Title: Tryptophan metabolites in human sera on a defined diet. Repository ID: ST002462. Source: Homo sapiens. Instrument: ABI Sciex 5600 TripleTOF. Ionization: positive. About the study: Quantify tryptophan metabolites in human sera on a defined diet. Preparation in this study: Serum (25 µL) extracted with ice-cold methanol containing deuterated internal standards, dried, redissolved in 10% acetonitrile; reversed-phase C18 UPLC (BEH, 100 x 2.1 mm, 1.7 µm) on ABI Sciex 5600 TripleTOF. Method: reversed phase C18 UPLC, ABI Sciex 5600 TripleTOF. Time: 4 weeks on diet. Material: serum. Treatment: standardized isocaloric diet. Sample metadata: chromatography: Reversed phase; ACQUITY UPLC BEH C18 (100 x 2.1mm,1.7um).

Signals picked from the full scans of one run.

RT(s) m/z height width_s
534 133.113 1.5e2 11
534 336.165 7.0e1 14
536 209.136 5.2e2 9
536 141.971 2.4e2 90
536 239.188 2.2e2 9
536 214.171 1.4e2 16
536 127.085 9.1e1 16
536 154.982 8.2e1 32
536 199.189 7.3e1 18
538 172.150 4.0e2 9
538 199.115 1.9e2 21
538 116.985 1.3e2 23
538 171.164 8.5e1 28
538 85.001 7.6e1 94
538 110.018 6.3e1 23
538 68.998 5.4e1 23
541 419.310 7.8e2 12
541 124.975 7.0e2 32
541 397.329 5.7e2 7
541 217.128 5.5e2 21
541 358.300 4.3e2 16
541 391.330 4.1e2 14
541 420.312 4.0e2 12
541 97.970 4.0e2 21
541 234.006 3.0e2 14
541 149.107 3.0e2 18
541 130.062 2.8e2 32
541 353.355 2.5e2 14
541 99.977 2.4e2 28
541 188.075 2.3e2 18
541 339.214 2.3e2 12
541 135.129 2.3e2 12
541 153.142 2.2e2 25
541 194.136 2.1e2 30
541 130.097 2.1e2 12
541 221.139 2.0e2 51
541 142.979 1.9e2 25
541 279.187 1.8e2 69
541 99.957 1.6e2 32
541 115.060 1.5e2 7
541 151.089 1.5e2 16
541 101.972 1.5e2 25
541 179.088 1.5e2 18
541 155.097 1.5e2 18
541 132.016 1.4e2 23
541 371.358 1.4e2 23
541 112.085 1.4e2 21
541 99.089 1.4e2 14
541 166.106 1.3e2 9
541 161.028 1.3e2 23
541 126.065 1.3e2 32
541 270.307 1.3e2 30
541 102.099 1.1e2 32
541 145.063 1.1e2 55
541 327.116 1.1e2 67
541 156.119 1.1e2 46
541 84.951 7.3e1 16
541 184.120 7.1e1 28
541 177.071 5.2e1 18
543 139.124 8.9e2 11
543 113.972 4.9e2 23
543 85.071 4.0e2 11
543 95.092 4.0e2 9
543 81.075 3.0e2 11
543 121.111 2.6e2 9
543 157.136 2.3e2 23
543 137.144 2.3e2 16
543 123.128 1.6e2 21
543 105.079 1.1e2 12
543 79.060 7.4e1 18
543 158.097 5.2e1 23
545 253.168 8.0e2 16
545 279.150 3.8e2 9
545 297.200 3.5e2 7
545 91.061 3.5e2 16
545 157.982 3.4e2 14
545 158.018 3.3e2 11
545 349.227 1.7e2 14
545 433.291 1.4e2 23
545 131.962 1.1e2 18
545 103.965 9.3e1 23
545 113.045 7.3e1 37
547 72.942 1.6e2 101
547 100.083 8.0e1 64
547 171.097 7.5e1 46
547 102.021 7.3e1 21
547 73.950 6.5e1 23
547 72.085 4.0e1 18
550 315.267 8.7e2 7
550 115.973 4.2e2 32
550 186.974 3.6e2 32
550 261.159 3.0e2 21
550 300.180 2.6e2 11
550 237.135 2.3e2 9
550 305.192 2.1e2 32
550 238.171 2.0e2 25
550 195.120 1.9e2 14
550 252.127 1.5e2 37
550 263.154 1.4e2 25
550 141.002 1.3e2 64
550 177.108 1.2e2 16
550 351.344 1.2e2 53
550 183.095 1.2e2 14
550 218.131 1.1e2 23
550 131.980 8.7e1 44
550 101.949 8.0e1 25
550 123.109 7.3e1 23
550 158.132 6.7e1 62
550 132.113 6.4e1 21
550 182.980 6.0e1 23
550 175.993 6.0e1 48
552 119.096 8.4e2 9
552 197.137 2.1e2 28
552 193.104 1.4e2 23
552 138.990 1.2e2 30
552 133.942 5.7e1 23
552 140.001 5.3e1 30
554 251.152 3.6e2 12
554 205.107 3.6e2 16
554 441.359 3.5e2 14
554 281.168 3.5e2 16
554 241.169 3.2e2 23
554 122.974 1.8e2 21
554 285.202 1.6e2 28
554 271.183 1.6e2 9
554 101.068 1.6e2 7
554 136.125 1.3e2 21
554 225.983 1.3e2 46
554 208.152 1.2e2 21
554 115.100 1.1e2 14
554 125.975 1.1e2 23
554 104.016 9.7e1 34
554 132.077 9.2e1 41
554 115.950 7.1e1 34
554 125.996 6.0e1 23
557 339.301 7.8e2 9
557 379.300 6.2e2 18
557 145.943 5.1e2 34
557 236.964 3.0e2 32
557 299.172 2.0e2 21
557 324.220 1.7e2 21
557 123.066 1.6e2 41
557 477.324 6.8e1 21
557 153.068 5.7e1 14
557 239.263 5.6e1 32
557 143.048 5.5e1 25
557 329.195 4.7e1 16
559 186.077 9.3e2 34
559 149.147 5.8e2 7
559 463.341 5.5e2 16
559 255.186 5.2e2 14
559 325.199 4.8e2 12
559 208.965 4.7e2 21
559 159.132 4.0e2 9
559 177.146 3.6e2 7
559 234.119 3.3e2 14
559 309.203 2.1e2 16
559 249.135 2.1e2 9
559 94.973 1.9e2 18
559 327.178 1.8e2 18
559 257.199 1.8e2 28
559 265.170 1.6e2 30
559 235.191 1.5e2 23
559 227.152 1.5e2 28
559 128.079 1.4e2 23
561 337.201 1.4e2 14
561 225.280 5.8e1 18
561 79.004 4.8e1 18
564 409.315 4.4e2 9
564 183.119 3.4e2 12
564 283.147 2.8e2 14
564 274.122 1.6e2 14
564 399.241 1.5e2 18
564 127.088 7.8e1 16
566 209.138 6.0e2 9
566 315.214 5.6e2 18
566 221.176 9.8e1 41
566 351.219 6.9e1 18
566 200.094 6.6e1 14
568 110.969 1.7e2 9
568 165.106 1.6e2 23
568 186.131 8.7e1 18
570 352.285 8.3e2 18
570 294.276 2.4e2 18
570 267.187 1.4e2 28
570 251.190 6.5e1 25
573 70.996 1.1e2 83
575 232.161 7.7e2 9
575 270.236 4.9e2 14
575 197.137 2.7e2 14
575 252.223 1.7e2 11
575 366.182 6.6e1 14
575 144.079 6.3e1 30
575 105.078 4.7e1 16
577 109.110 2.0e2 21
577 211.154 2.0e2 14
577 167.087 1.9e2 18
577 140.081 1.6e2 62
577 140.999 1.1e2 21
577 186.003 8.1e1 64
577 144.008 6.6e1 18
580 111.089 7.6e2 14
580 155.121 5.6e2 9
580 207.157 4.2e2 21
580 139.088 3.1e2 7
580 53.016 2.9e2 21
580 163.091 9.5e1 21
580 59.053 5.2e1 46
582 250.168 3.7e2 16
582 130.061 2.1e2 57
582 97.960 2.0e2 18
582 151.088 1.6e2 9
582 123.108 8.1e1 30
584 60.048 7.7e2 37
584 315.169 3.4e2 11
584 128.963 3.2e2 51
584 97.974 1.9e2 37
584 234.007 9.8e1 37
584 109.073 7.8e1 37
584 113.043 6.9e1 23
584 185.111 6.4e1 18
587 253.169 8.6e2 9
587 113.972 7.0e2 9
587 237.137 6.4e2 11
587 100.964 6.1e2 9
587 136.073 5.5e2 14
587 173.094 4.6e2 11
587 84.965 4.2e2 11
587 219.197 3.9e2 25
587 114.981 3.7e2 9
587 141.002 3.3e2 16
587 190.952 3.1e2 39
587 123.091 2.7e2 18
587 156.980 2.6e2 9
587 138.991 2.5e2 14
587 302.171 2.4e2 9
587 170.133 2.3e2 11
587 195.121 2.2e2 16
587 237.173 2.1e2 14
587 69.998 2.0e2 53
587 169.137 1.8e2 32
587 132.014 1.6e2 11
587 93.077 1.3e2 25
587 181.140 1.0e2 28
587 249.174 5.9e1 30
589 269.166 3.4e2 11
589 263.154 2.8e2 21
591 343.190 8.2e2 21
591 389.295 3.7e2 16
591 311.219 3.4e2 11
591 172.092 3.2e2 23
591 213.132 2.1e2 11
591 241.167 1.3e2 25
591 367.309 9.1e1 11
591 102.021 5.5e1 55
593 139.124 5.1e2 18
593 230.169 4.0e2 21
593 121.111 2.8e2 18
593 300.179 1.9e2 30
593 274.119 1.7e2 30
593 199.188 1.4e2 11
593 195.140 1.1e2 48
593 247.156 1.0e2 23
593 161.110 9.8e1 16
593 210.133 9.5e1 16
593 81.943 4.2e1 9
596 224.189 4.2e2 18
596 55.937 1.8e2 90
596 143.120 1.0e2 39
596 105.078 8.1e1 18
600 153.105 8.7e2 11
600 107.094 4.1e2 16
600 307.185 3.0e2 39
600 433.324 2.2e2 14
600 167.123 1.5e2 34
600 209.102 1.2e2 39
600 317.182 1.0e2 18
600 193.105 9.4e1 23
600 277.170 8.6e1 28
600 85.947 8.0e1 48
600 74.065 6.5e1 78
605 195.154 8.2e2 16
605 352.351 4.9e2 21
605 118.096 4.8e2 21
605 80.055 4.3e2 48
605 194.137 3.9e2 41
605 153.141 3.4e2 21
605 126.064 3.3e2 14
605 108.090 3.2e2 25
605 208.965 3.2e2 25
605 114.101 2.8e2 28
605 125.976 2.6e2 11
605 161.026 2.6e2 16
605 135.129 2.5e2 28
605 91.061 2.5e2 23
605 239.152 2.0e2 21
605 131.978 2.0e2 16
605 129.064 2.0e2 23
605 279.123 2.0e2 55
605 99.956 1.9e2 16
605 413.265 1.8e2 23
605 150.142 1.3e2 53
605 155.017 7.3e1 18
607 89.946 6.1e2 21
607 401.262 5.3e2 23
607 299.172 3.6e2 34
607 69.049 1.9e2 53
607 371.357 1.7e2 25
607 110.018 1.3e2 11
610 117.945 6.9e2 21
610 98.969 6.7e2 21
610 315.253 6.0e2 11
610 350.269 5.9e2 14
610 222.170 5.4e2 16
610 126.975 5.2e2 55
610 213.128 4.9e2 11
610 124.097 4.7e2 23
610 355.209 4.5e2 14
610 236.964 4.5e2 16
610 195.931 4.2e2 39
610 211.153 3.7e2 16
610 117.969 3.7e2 14
610 97.969 3.6e2 9
610 143.972 3.2e2 25
610 392.331 3.1e2 18
610 413.312 2.9e2 23
610 241.277 2.8e2 18
610 371.143 2.8e2 14
610 128.981 2.2e2 16
610 90.514 2.1e2 21
610 455.376 2.1e2 9
610 81.943 2.0e2 14
610 351.216 1.8e2 23
610 151.125 1.8e2 34
610 145.968 1.7e2 11
610 249.174 1.5e2 23
610 98.992 1.4e2 11
610 94.072 1.3e2 30
610 220.203 1.1e2 28
610 200.095 1.0e2 16
610 186.238 9.9e1 11
610 102.100 9.8e1 46
610 132.077 8.3e1 16
610 228.220 7.6e1 37
612 172.150 7.3e2 9
612 477.359 6.2e2 14
612 355.249 4.6e2 9
612 155.121 4.2e2 18
612 270.199 3.6e2 11
612 118.132 2.9e2 30
612 193.141 2.2e2 30
612 297.199 1.3e2 16
612 327.118 1.3e2 11
612 351.343 8.5e1 39
612 363.116 8.3e1 41
612 172.996 7.1e1 25
612 171.164 6.4e1 25
612 103.964 6.3e1 23
614 267.187 6.5e2 23
614 169.102 3.7e2 14
614 315.214 3.7e2 14
614 334.273 3.4e2 14
614 97.960 2.4e2 18
614 141.105 1.9e2 9
614 127.049 1.8e2 14
616 283.183 9.4e2 12
616 293.170 3.6e2 21
616 273.199 3.5e2 21
616 151.090 3.2e2 12
616 187.115 2.4e2 16
616 345.231 2.1e2 21
616 267.151 2.0e2 14
616 239.114 1.8e2 62
616 310.270 1.6e2 23
616 339.215 1.6e2 9
616 191.125 9.2e1 14
616 257.165 8.4e1 18
619 305.229 4.4e2 11
619 180.121 1.2e2 41
623 300.232 9.2e2 11
623 393.315 8.4e2 9
623 315.169 7.6e2 21
623 129.066 5.0e2 11
623 197.139 2.8e2 18
623 298.165 1.7e2 14
623 101.068 1.5e2 23
626 213.168 4.6e2 16
626 95.093 3.4e2 18
626 259.266 2.6e2 11
626 137.144 2.0e2 16
626 163.127 1.4e2 28
626 276.262 1.2e2 30
628 265.171 8.4e2 9
628 163.163 2.4e2 16
628 263.154 1.6e2 34
628 133.113 1.3e2 18
628 209.177 1.2e2 11
628 233.177 5.9e1 23
628 268.131 5.9e1 18
630 252.184 4.3e2 11
